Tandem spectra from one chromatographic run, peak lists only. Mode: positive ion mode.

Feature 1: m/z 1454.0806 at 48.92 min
top [>70%]	720.6863,721.6790,734.6321,735.6519
mid [10-30%]	722.6816,747.4440,748.7830,749.7245,1396.1466
low [<10%]	708.6222,719.7516,732.7715,736.6921,904.6786

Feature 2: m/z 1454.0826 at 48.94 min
top [>70%]	720.6475
high [30-70%]	734.6743
mid [10-30%]	721.6086,748.6777,761.6293
low [<10%]	693.6084,707.6394,708.7445,732.6685,733.6860,735.6512,736.7101,746.6911,747.7850

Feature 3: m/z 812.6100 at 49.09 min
top [>70%]	183.9899
high [30-70%]	627.5485
mid [10-30%]	752.5609
low [<10%]	184.9806,753.5321

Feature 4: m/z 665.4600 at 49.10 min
top [>70%]	609.4104
mid [10-30%]	553.3535,608.5330
low [<10%]	552.3718,610.1060

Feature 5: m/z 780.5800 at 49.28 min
top [>70%]	393.2727
high [30-70%]	388.2849,392.2785,394.2603,762.5836
mid [10-30%]	387.2829,389.2849,639.5627
low [<10%]	184.0177,419.2910,761.5997

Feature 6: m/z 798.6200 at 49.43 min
top [>70%]	184.0484
mid [10-30%]	185.0249,657.6397

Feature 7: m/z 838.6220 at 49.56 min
top [>70%]	184.0236,653.5847
mid [10-30%]	778.5875,779.5665
low [<10%]	185.0628

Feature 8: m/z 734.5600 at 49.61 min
top [>70%]	184.0097
mid [10-30%]	294.2570,734.5554

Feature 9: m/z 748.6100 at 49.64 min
top [>70%]	184.0181
high [30-70%]	364.2502
mid [10-30%]	185.0067,385.2502
low [<10%]	186.0005,607.5656,730.5637

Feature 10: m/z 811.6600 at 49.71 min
top [>70%]	184.0202,751.5822,752.5646
mid [10-30%]	627.5760,628.5757,793.6863
low [<10%]	184.9175

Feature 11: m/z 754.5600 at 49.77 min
top [>70%]	613.5575
high [30-70%]	392.2728,393.2643
mid [10-30%]	362.2266,394.2766,736.5523
low [<10%]	361.2385,363.2446,390.2556,418.2824

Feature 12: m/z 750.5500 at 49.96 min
top [>70%]	364.2393,390.2357
high [30-70%]	387.2580,392.2470
mid [10-30%]	359.2097,361.2397,609.5452,707.5085,732.5554
low [<10%]	365.3387

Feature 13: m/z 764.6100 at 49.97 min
top [>70%]	184.0388
mid [10-30%]	185.0199,186.0298
low [<10%]	378.2677,623.5281

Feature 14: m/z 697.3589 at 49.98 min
top [>70%]	323.2942,680.2742
mid [10-30%]	305.3000,339.9949

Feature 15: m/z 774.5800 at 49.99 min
top [>70%]	184.0167
mid [10-30%]	185.0021,390.2594,633.5972,731.5585
low [<10%]	186.0210

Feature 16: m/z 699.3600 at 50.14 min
top [>70%]	323.3018,682.3505
high [30-70%]	324.3203,325.3031,681.7172
mid [10-30%]	305.3161,340.0224,341.9842
low [<10%]	307.3517,341.0994

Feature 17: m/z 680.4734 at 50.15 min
top [>70%]	311.2852,624.4406
high [30-70%]	662.5594,663.4899
mid [10-30%]	184.0277,537.5409,568.4276,623.5063
low [<10%]	370.3670,539.6460,622.8270,625.4336,645.5051

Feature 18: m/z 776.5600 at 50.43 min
top [>70%]	392.2740
high [30-70%]	385.2597
mid [10-30%]	184.0248,390.2726,758.5814
low [<10%]	387.2744,392.9172,591.5801,635.5654,733.5361

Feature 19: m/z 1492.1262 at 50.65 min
top [>70%]	746.6705,760.6008
high [30-70%]	732.6491
mid [10-30%]	605.6285,745.8592,772.7413,774.7327,972.7128,1433.1047
low [<10%]	720.6303,747.6237,748.9036,788.8969,789.7297

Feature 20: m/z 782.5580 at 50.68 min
top [>70%]	184.0415,641.5981,723.5315
mid [10-30%]	599.5284,627.5505,640.5926
low [<10%]	639.5994

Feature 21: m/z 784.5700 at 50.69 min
top [>70%]	184.0066
high [30-70%]	725.5602
mid [10-30%]	643.5899,724.5318
low [<10%]	184.9249,601.5421,629.5660

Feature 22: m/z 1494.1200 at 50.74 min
top [>70%]	734.6097,760.5904
high [30-70%]	706.6739,732.5632,746.6207,747.6379,748.6445,762.6638,788.7051
mid [10-30%]	733.6160,761.7131,774.6991,1435.2047
low [<10%]	720.4983

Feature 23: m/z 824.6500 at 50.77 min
top [>70%]	184.0140
high [30-70%]	683.6292
mid [10-30%]	184.9576
low [<10%]	625.6429,639.5298,681.6351,682.6251

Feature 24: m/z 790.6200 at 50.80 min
top [>70%]	184.0198
mid [10-30%]	184.9964,605.5775
low [<10%]	186.0219,406.3164,649.5432

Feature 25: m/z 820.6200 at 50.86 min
top [>70%]	184.0196
high [30-70%]	679.5991
mid [10-30%]	761.5894

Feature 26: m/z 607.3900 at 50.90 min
top [>70%]	551.3387
low [<10%]	265.2378,266.2386,495.2952,552.0477

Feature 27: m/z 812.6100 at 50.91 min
top [>70%]	184.0366,627.5936
mid [10-30%]	752.5940,753.5728
low [<10%]	184.9568,628.5533,794.7047

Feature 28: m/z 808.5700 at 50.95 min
top [>70%]	184.0030
high [30-70%]	749.5509
mid [10-30%]	667.5956
low [<10%]	625.5490,628.6364,639.6480,646.6325,748.5364

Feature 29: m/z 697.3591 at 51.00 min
top [>70%]	323.3058,680.2849
mid [10-30%]	305.2708,339.9984

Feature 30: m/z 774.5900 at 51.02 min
top [>70%]	184.0182
mid [10-30%]	390.2444,633.5748
low [<10%]	184.9898,605.6118,731.4945

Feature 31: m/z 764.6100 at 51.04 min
top [>70%]	184.0718
mid [10-30%]	185.0754,186.0761

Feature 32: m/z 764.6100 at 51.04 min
top [>70%]	184.0184
mid [10-30%]	185.0181,186.0164,623.5516
low [<10%]	378.2619

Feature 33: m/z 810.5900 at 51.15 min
top [>70%]	183.9846,751.5306
mid [10-30%]	627.5511
low [<10%]	625.5333,655.5717,669.6326,750.5838

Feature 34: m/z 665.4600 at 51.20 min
top [>70%]	609.4222
mid [10-30%]	553.3681,608.4703
low [<10%]	552.3682

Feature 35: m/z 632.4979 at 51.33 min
top [>70%]	503.3432
high [30-70%]	447.1693,559.4290,577.4284,614.7560,615.4875
mid [10-30%]	265.2165,293.2447,341.2773,342.3357,347.3289,502.6811,558.7277,613.6707

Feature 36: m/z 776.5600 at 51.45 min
top [>70%]	392.2858
high [30-70%]	385.2617
mid [10-30%]	184.0145,390.2740,733.5631,758.5875
low [<10%]	387.2742,591.5842,635.5851

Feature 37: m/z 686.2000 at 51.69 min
top [>70%]	431.0954
high [30-70%]	429.0889,430.0893
mid [10-30%]	342.9912,355.0526,357.0589
low [<10%]	340.9875,341.9961,356.0580

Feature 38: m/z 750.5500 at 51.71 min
top [>70%]	364.2596
high [30-70%]	387.2763,390.2695,392.2729,732.5803
mid [10-30%]	359.2618,361.2579,609.5692
low [<10%]	184.0110,365.2698,707.5472

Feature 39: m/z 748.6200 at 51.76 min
top [>70%]	607.5895
high [30-70%]	184.0086,364.2454
mid [10-30%]	185.0082,385.2518,606.6235
low [<10%]	186.0048,605.5952,730.5290

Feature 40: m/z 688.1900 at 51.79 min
top [>70%]	431.1004,433.1020
high [30-70%]	432.1009
mid [10-30%]	343.0236,357.0573,359.0797,429.1048,430.1185
low [<10%]	341.0158,343.9773,345.0080,355.1603,356.0649,358.0638

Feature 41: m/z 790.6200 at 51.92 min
top [>70%]	184.0000,605.5789
mid [10-30%]	184.9985,649.5247
low [<10%]	185.9819

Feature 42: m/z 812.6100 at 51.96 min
top [>70%]	184.0117,627.5611
high [30-70%]	752.5554
mid [10-30%]	753.5654
low [<10%]	184.9993,628.5618

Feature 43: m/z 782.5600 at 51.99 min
top [>70%]	723.5330
high [30-70%]	184.0101,641.5956
mid [10-30%]	390.2752,392.2763,393.2813,394.2832,599.5319,627.5604
low [<10%]	389.2941,391.2910,602.6046,620.6247,764.6071

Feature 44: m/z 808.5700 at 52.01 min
top [>70%]	183.9812
high [30-70%]	749.5132
mid [10-30%]	625.5063,667.5947
low [<10%]	311.2213,312.2449,418.2675,419.2639,420.3318,623.5579,639.6465

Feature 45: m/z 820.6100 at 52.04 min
top [>70%]	184.0175
high [30-70%]	679.6068
mid [10-30%]	761.5908
low [<10%]	184.9546,635.6235,762.6906

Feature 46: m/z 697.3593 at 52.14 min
top [>70%]	323.3221,641.5100
high [30-70%]	680.3837
mid [10-30%]	305.2784,340.0424,679.7323
low [<10%]	585.5099

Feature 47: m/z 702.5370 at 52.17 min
top [>70%]	364.2415
mid [10-30%]	339.2495,684.5504

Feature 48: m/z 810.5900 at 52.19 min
top [>70%]	184.0164,751.5647
mid [10-30%]	625.5469,627.5701,669.6009
low [<10%]	655.6092,750.5844,752.5914

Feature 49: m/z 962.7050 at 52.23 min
top [>70%]	945.8925
high [30-70%]	607.6782,706.2795,812.8876,864.6115,944.7625
mid [10-30%]	300.2050,311.3109,571.2864,603.5557,605.8557,620.6910,831.6673,927.7459

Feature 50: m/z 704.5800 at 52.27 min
top [>70%]	184.0117
mid [10-30%]	184.9832,364.2394,365.2559,366.2456,563.5530,686.6017
low [<10%]	340.2749,341.2873

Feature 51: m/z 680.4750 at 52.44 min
top [>70%]	624.4254
mid [10-30%]	623.4667,662.5386,663.5392
low [<10%]	184.1015,568.4255,625.0696

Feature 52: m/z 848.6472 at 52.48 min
top [>70%]	184.0000
high [30-70%]	707.6302
low [<10%]	663.6459,788.6740,789.5796

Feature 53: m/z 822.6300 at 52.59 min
top [>70%]	184.0055
high [30-70%]	681.5988
mid [10-30%]	763.5720
low [<10%]	184.9269,762.6354

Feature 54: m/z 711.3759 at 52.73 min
top [>70%]	337.3061,694.2324
mid [10-30%]	319.2949,339.9733,655.4733

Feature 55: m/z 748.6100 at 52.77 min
top [>70%]	184.0166
high [30-70%]	364.2398,607.5735
mid [10-30%]	185.0090,385.2519,730.5769
low [<10%]	186.0117,390.2529,605.6075,606.5879

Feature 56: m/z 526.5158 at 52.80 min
top [>70%]	526.5202
mid [10-30%]	270.2186,283.2083
low [<10%]	255.1788,271.2019,284.1782,298.2469

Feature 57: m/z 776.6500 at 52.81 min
top [>70%]	184.0169
high [30-70%]	392.2786
mid [10-30%]	184.9953,385.2618,758.5737
low [<10%]	186.0169,390.2574,733.5239

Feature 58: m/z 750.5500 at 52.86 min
top [>70%]	364.2381
high [30-70%]	387.2669,390.2504,392.2781,732.5719
mid [10-30%]	184.0110,361.2517,609.5505
low [<10%]	185.0085,359.2465,365.2594,707.5112

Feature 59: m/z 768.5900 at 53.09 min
top [>70%]	627.5374
mid [10-30%]	184.0183,709.5515
low [<10%]	392.2832,628.2184

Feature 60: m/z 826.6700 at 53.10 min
top [>70%]	627.5561
high [30-70%]	184.0228,808.7256
mid [10-30%]	685.6053,783.5743
low [<10%]	184.9775,641.5877,646.6155,767.6257,784.5817

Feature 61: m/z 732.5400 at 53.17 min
top [>70%]	184.0049,393.2791
high [30-70%]	392.2686,394.2668,714.5767
mid [10-30%]	339.2604,340.2645,341.2488,365.2354,591.5536
low [<10%]	364.3062,366.2414

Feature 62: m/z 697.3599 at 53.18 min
top [>70%]	323.2680,641.4854,680.3459
mid [10-30%]	305.2663,339.9757,585.4082,679.4643
low [<10%]	623.5432

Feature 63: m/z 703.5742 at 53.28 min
top [>70%]	184.0457
high [30-70%]	364.2655,365.2718
mid [10-30%]	340.2744,685.6121
low [<10%]	339.2706

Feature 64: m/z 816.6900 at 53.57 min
top [>70%]	183.9900
mid [10-30%]	184.9867,186.0222,798.7172
low [<10%]	631.5968,757.5120,797.7643

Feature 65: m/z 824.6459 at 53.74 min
top [>70%]	184.0060
mid [10-30%]	683.6541

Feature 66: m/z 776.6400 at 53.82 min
top [>70%]	184.0239
high [30-70%]	392.2714
mid [10-30%]	185.0324,652.6400
low [<10%]	186.0188,385.2596,390.2840,758.5538

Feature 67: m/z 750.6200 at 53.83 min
top [>70%]	184.0263
high [30-70%]	364.2483,390.2679
mid [10-30%]	185.0238,186.0192,387.2883,392.2976,732.5583
low [<10%]	361.2823,609.5459

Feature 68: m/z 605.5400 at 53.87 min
top [>70%]	265.2091
high [30-70%]	267.2253
mid [10-30%]	247.1840,266.2351,321.2413,341.3596,531.5143,549.4695,587.5775
low [<10%]	135.0438,249.2167,322.2524,340.2611,530.5408

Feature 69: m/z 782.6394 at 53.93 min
top [>70%]	602.6503
high [30-70%]	620.6592
mid [10-30%]	421.3526,604.6428,641.6576,723.5571
low [<10%]	184.0241,390.3046,420.3720,422.3589,446.3657,590.6420,764.6553

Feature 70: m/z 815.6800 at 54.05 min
top [>70%]	183.9978
mid [10-30%]	184.9918,797.6937
low [<10%]	185.9814,630.5671,796.7242

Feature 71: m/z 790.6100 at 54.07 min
top [>70%]	605.5930
high [30-70%]	184.0208
mid [10-30%]	185.0209,649.5561
low [<10%]	186.0393

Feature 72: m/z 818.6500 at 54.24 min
top [>70%]	183.9962
mid [10-30%]	184.9808,633.5993,759.6268
low [<10%]	185.9732,677.5547

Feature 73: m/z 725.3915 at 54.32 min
top [>70%]	352.3370,709.3615
high [30-70%]	351.3487
mid [10-30%]	334.3479,339.9636,364.2278,708.4258
low [<10%]	333.3218,341.0369,363.2809,365.2549,585.5943,667.5340

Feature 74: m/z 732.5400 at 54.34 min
top [>70%]	184.0385,591.5983
mid [10-30%]	393.2953,394.2936
low [<10%]	392.2885,714.5853

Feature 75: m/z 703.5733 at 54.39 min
top [>70%]	184.0390
mid [10-30%]	364.2426,365.2585,685.5682
low [<10%]	339.2790,340.2818

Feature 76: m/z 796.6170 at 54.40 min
top [>70%]	183.9928,737.5558
high [30-70%]	655.5803
low [<10%]	736.5560

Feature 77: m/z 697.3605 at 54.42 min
top [>70%]	323.2850,641.4769
high [30-70%]	679.6927,680.3867
mid [10-30%]	305.2740,339.9807
low [<10%]	529.3569,557.3134,573.5126,585.4980,623.4536

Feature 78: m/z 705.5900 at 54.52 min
top [>70%]	184.0091
mid [10-30%]	392.2678,393.2737,687.5782
low [<10%]	184.9278,313.2251,364.2190,365.2396,564.6033

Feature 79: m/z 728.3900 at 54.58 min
top [>70%]	352.3591,390.2692,711.4247
high [30-70%]	351.3392,392.2666,710.7771
mid [10-30%]	334.3337,337.3552,339.2758,341.9863,353.3543,354.3443,364.2825,669.5082

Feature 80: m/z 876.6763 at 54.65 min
top [>70%]	184.0136
high [30-70%]	735.6398
mid [10-30%]	577.5418
low [<10%]	603.5980,691.6265

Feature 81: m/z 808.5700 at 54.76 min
top [>70%]	667.6046
high [30-70%]	628.6280
mid [10-30%]	184.0002,446.3392,646.6202,749.5374
low [<10%]	363.2417,421.3183,625.5353,630.6362,790.6268

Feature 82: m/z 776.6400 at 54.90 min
top [>70%]	184.0362
high [30-70%]	392.2950,635.6322
mid [10-30%]	185.0362,385.2656,390.2956,758.5691
low [<10%]	186.0190,387.2828,591.5870,634.6442,652.6518,733.5244

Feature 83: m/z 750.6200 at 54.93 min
top [>70%]	184.0720
mid [10-30%]	185.0756,186.0764

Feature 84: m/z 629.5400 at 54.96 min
top [>70%]	611.6250
high [30-70%]	262.2345,341.2819
mid [10-30%]	263.2355,264.2359,313.2723,342.2751,343.2768,345.2674,599.7325,610.6566
low [<10%]	265.2159,468.4297,612.6063

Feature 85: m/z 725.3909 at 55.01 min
top [>70%]	351.3301
high [30-70%]	708.2679
mid [10-30%]	333.3544,339.9800

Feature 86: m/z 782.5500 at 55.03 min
top [>70%]	392.2720,420.3137,723.5168
high [30-70%]	184.0114,391.3055,641.5825
mid [10-30%]	363.2631,599.5087,602.5993,764.6146
low [<10%]	390.2868,393.2811,421.2979,620.6132

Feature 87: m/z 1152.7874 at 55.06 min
top [>70%]	1134.8008
mid [10-30%]	648.7101,972.7279
low [<10%]	990.7871

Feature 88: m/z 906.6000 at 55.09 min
top [>70%]	646.6630,770.7064,906.6000
high [30-70%]	775.6826,789.7460,847.6565,888.7747,889.7659
mid [10-30%]	559.5198,596.5334,605.6614,782.6993,824.6888,838.8635

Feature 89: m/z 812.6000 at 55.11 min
top [>70%]	627.5435
high [30-70%]	184.0131,753.5560
mid [10-30%]	752.5586,756.4918
low [<10%]	629.5532,650.6752,671.6178

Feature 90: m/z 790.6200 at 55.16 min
top [>70%]	184.0354
high [30-70%]	605.5682
mid [10-30%]	185.0209
low [<10%]	649.5473

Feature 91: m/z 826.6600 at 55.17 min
top [>70%]	685.6290
high [30-70%]	183.9959,627.5636
low [<10%]	684.7270,826.6669

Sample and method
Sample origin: Homo sapiens
Instrument: LTQ Orbitrap Velos
Preparation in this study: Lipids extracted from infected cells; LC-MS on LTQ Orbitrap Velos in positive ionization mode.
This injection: treatment: icSARS-CoV delta ORF6 mutant infection; material: cells; strain: 2B4; dose: MOI 5; method: lipidomics, positive ionization, LTQ Orbitrap Velos; time: 0 h post-infection
Study: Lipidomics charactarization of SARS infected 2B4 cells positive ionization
